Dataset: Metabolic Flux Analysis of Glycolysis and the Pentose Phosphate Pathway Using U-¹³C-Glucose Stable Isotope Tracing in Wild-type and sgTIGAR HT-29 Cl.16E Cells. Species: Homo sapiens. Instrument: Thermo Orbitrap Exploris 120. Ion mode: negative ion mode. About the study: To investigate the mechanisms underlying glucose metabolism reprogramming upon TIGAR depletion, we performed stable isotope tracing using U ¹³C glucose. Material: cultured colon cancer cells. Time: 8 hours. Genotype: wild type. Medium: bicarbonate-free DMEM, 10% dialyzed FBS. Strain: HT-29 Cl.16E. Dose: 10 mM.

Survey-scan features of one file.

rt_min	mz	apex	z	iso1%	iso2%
6.62	565.954	2.0e5	-	-	-
6.62	318.066	2.0e5	-	-	-
6.62	173.009	1.3e6	1	20	-
6.62	397.920	1.0e6	1	17	-
6.62	562.552	7.0e5	2	67	-
6.62	251.962	6.6e5	-	-	-
6.62	562.051	5.8e5	-	-	-
6.62	486.975	5.0e5	-	-	-
6.62	298.070	4.3e5	2	46	-
6.62	610.113	4.1e5	-	-	-
6.62	392.903	3.4e5	-	-	-
6.62	649.101	3.1e5	-	-	-
6.62	410.914	2.5e5	-	-	-
6.62	74.025	2.3e5	-	-	-
6.62	558.137	2.0e5	-	-	-
6.62	641.091	2.0e5	-	-	-
6.63	308.073	1.2e6	2	32	-
6.63	89.015	7.2e5	-	-	-
6.63	201.071	7.0e5	-	-	-
6.63	297.067	6.1e5	-	-	-
6.63	482.102	4.1e5	-	-	-
6.63	179.046	4.1e5	-	-	-
6.63	554.123	3.8e5	-	-	-
6.63	867.626	2.8e5	2	118	-
6.63	187.996	2.8e5	-	-	-
6.63	288.066	2.6e5	-	-	-
6.63	491.989	2.1e5	-	-	-
6.63	559.040	2.0e5	-	-	-
6.63	499.966	2.0e5	-	-	-
6.63	172.958	1.8e5	-	-	-
6.63	402.995	1.2e6	1	18	-
6.63	143.046	1.1e6	-	-	-
6.63	254.470	9.2e5	2	47	-
6.63	296.063	8.8e5	-	-	-
6.63	131.026	6.4e5	-	-	-
6.63	310.090	5.4e5	-	-	-
6.63	255.473	5.1e5	-	-	-
6.63	90.019	5.0e5	-	-	-
6.63	309.077	4.4e5	2	58	-
6.63	342.062	4.1e5	-	-	-
6.63	277.106	3.4e5	-	-	-
6.63	311.093	3.3e5	-	-	-
6.63	317.063	3.2e5	-	-	-
6.63	130.042	3.0e5	-	-	-
6.63	558.038	2.9e5	-	-	-
6.63	622.182	2.5e5	-	-	-
6.63	326.043	2.4e5	-	-	-
6.63	870.634	2.4e5	2	62	-
6.63	606.948	1.9e5	-	-	-
6.63	557.133	1.9e5	-	-	-
6.64	254.078	1.4e6	1	13	-
6.64	308.083	1.2e6	1	28	15
6.64	561.048	4.7e5	-	-	-
6.64	563.555	3.8e5	2	44	-
6.64	120.032	3.6e5	-	-	-
6.64	210.088	3.5e5	-	-	-
6.64	353.004	2.7e5	-	-	-
6.64	197.057	2.4e5	-	-	-
6.64	154.947	2.4e5	-	-	-
6.64	203.087	1.4e6	-	-	-
6.64	128.035	1.3e6	-	-	-
6.64	136.024	1.1e6	-	-	-
6.64	636.137	8.7e5	-	-	-
6.64	561.549	8.0e5	-	-	-
6.64	115.004	6.6e5	-	-	-
6.64	129.019	5.7e5	-	-	-
6.64	256.085	4.8e5	1	22	-
6.64	640.150	3.1e5	-	-	-
6.64	869.632	3.1e5	2	71	-
6.64	620.162	2.9e5	-	-	-
6.64	258.092	1.9e5	-	-	-
6.65	133.014	1.8e6	-	-	-
6.65	316.060	6.2e5	2	41	-
6.65	621.179	5.1e5	-	-	-
6.65	340.045	4.2e5	-	-	-
6.65	639.148	4.0e5	-	-	-
6.65	296.565	3.8e5	-	-	-
6.65	286.050	2.6e5	-	-	-
6.65	310.587	2.2e5	-	-	-
6.65	670.069	2.2e5	-	-	-
6.65	209.155	2.0e5	-	-	-
6.65	559.542	1.8e5	-	-	-
6.65	297.568	2.6e5	-	-	-
6.65	317.565	2.1e5	-	-	-
6.65	135.012	1.8e5	-	-	-
6.66	135.021	8.4e5	-	-	-
6.66	96.009	1.9e5	-	-	-
6.66	175.016	1.4e6	-	-	-
6.66	638.144	6.5e5	-	-	-
6.66	944.212	2.9e5	-	-	-
6.66	134.036	2.6e5	-	-	-
6.66	74.025	2.2e5	-	-	-
6.66	280.034	2.0e5	-	-	-
6.66	651.108	2.4e5	1	45	-
6.67	95.025	2.3e5	-	-	-
6.67	281.037	1.1e6	-	-	-
6.67	637.141	1.1e6	-	-	-
6.67	334.032	3.5e5	2	33	-
6.67	361.996	2.0e5	-	-	-
6.67	116.072	1.9e5	-	-	-
6.68	192.023	1.9e6	-	-	-
6.68	667.064	9.7e5	1	36	49
6.68	671.081	2.8e5	1	66	49
6.68	658.119	2.2e5	-	-	-
6.69	333.029	3.0e5	-	-	-
6.69	92.034	1.9e5	-	-	-
6.69	141.017	1.2e6	-	-	-
6.70	655.109	9.5e5	1	27	-
6.70	657.116	6.2e5	-	-	-
6.70	659.123	3.5e5	1	50	31
6.71	78.959	8.3e5	-	-	-
6.71	677.090	3.6e5	1	37	-
6.71	679.098	2.6e5	1	50	53
6.71	442.017	5.3e5	1	13	-
6.71	168.989	3.6e5	-	-	-
6.72	133.014	1.3e6	-	-	-
6.72	447.034	9.3e5	-	-	-
6.72	448.037	6.5e5	1	47	20
6.72	531.942	2.5e5	-	-	-
6.73	117.010	2.6e5	-	-	-
6.73	113.016	1.4e6	-	-	-
6.73	135.021	7.0e5	-	-	-
6.74	134.895	3.7e5	-	-	-
6.74	189.040	1.9e5	-	-	-
6.76	194.906	1.5e6	-	-	-
6.77	141.017	1.8e6	-	-	-
6.78	146.966	9.6e5	-	-	-
6.78	143.991	2.9e5	-	-	-
6.79	195.033	8.1e5	-	-	-
6.80	116.929	6.4e5	-	-	-
6.80	197.040	3.1e5	-	-	-
6.80	272.883	2.5e5	-	-	-
6.80	474.064	2.1e5	-	-	-
6.80	452.082	9.0e5	1	14	3
6.81	133.014	1.3e6	-	-	-
6.81	135.021	5.9e5	-	-	-
6.81	115.004	4.6e5	-	-	-
6.81	114.019	9.1e5	-	-	-
6.81	290.968	2.8e5	-	-	-
6.82	133.014	1.2e6	-	-	-
6.82	295.984	5.4e5	-	-	-
6.83	113.016	1.8e6	-	-	-
6.83	194.030	1.6e6	-	-	-
6.83	197.040	1.3e6	1	4	-
6.83	114.019	1.3e6	-	-	-
6.83	173.009	4.3e5	-	-	-
6.83	118.014	2.0e5	-	-	-
6.83	116.026	7.2e5	-	-	-
6.83	299.007	2.8e5	-	-	-
6.83	633.024	1.8e5	-	-	-
6.84	112.012	1.7e6	-	-	-
6.84	612.046	1.7e6	1	33	-
6.84	634.028	1.2e6	1	36	-
6.84	402.995	1.1e6	1	10	3
6.84	629.011	9.7e5	1	15	10
6.84	614.052	6.7e5	1	44	-
6.84	584.044	5.7e5	-	-	-
6.84	78.959	5.0e5	-	-	-
6.84	294.993	4.5e5	-	-	-
6.84	87.009	4.1e5	-	-	-
6.84	656.010	4.1e5	-	-	-
6.84	631.519	2.3e5	2	69	-
6.84	300.010	2.1e5	-	-	-
6.84	129.019	2.0e5	-	-	-
6.84	601.009	1.8e5	-	-	-
6.84	86.033	1.8e5	-	-	-
6.84	197.040	1.4e6	-	-	-
6.84	115.022	1.3e6	-	-	-
6.84	408.012	1.1e6	1	29	-
6.84	579.027	9.5e5	1	20	6
6.84	589.061	8.7e5	-	-	-
6.84	297.000	5.5e5	1	25	-
6.84	173.009	5.0e5	1	14	-
6.84	410.018	4.1e5	-	-	-
6.84	177.023	3.7e5	-	-	-
6.84	203.087	2.4e5	-	-	-
6.84	620.528	2.3e5	1	63	24
6.84	88.012	2.1e5	-	-	-
6.84	89.043	2.0e5	-	-	-
6.84	85.029	1.8e5	-	-	-
6.85	607.029	1.4e6	1	15	6
6.85	636.034	4.4e5	1	44	-
6.85	134.895	3.9e5	-	-	-
6.85	178.026	3.2e5	-	-	-
6.85	658.016	1.9e5	1	42	-
6.85	650.003	1.9e5	-	-	-
6.85	175.016	6.5e5	-	-	-
6.85	118.041	3.2e5	-	-	-
6.85	650.992	3.1e5	-	-	-
6.85	411.022	2.1e5	-	-	-
6.85	136.024	5.9e5	-	-	-
6.86	133.014	1.1e6	-	-	-
6.86	738.013	2.1e5	1	42	-
6.87	78.959	4.3e5	-	-	-
6.87	195.906	2.5e5	1	11	-
6.88	141.017	1.9e6	-	-	-
6.88	194.906	1.5e6	-	-	-
6.88	116.929	6.9e5	-	-	-
6.88	135.021	4.6e5	-	-	-
6.88	272.883	2.4e5	-	-	-
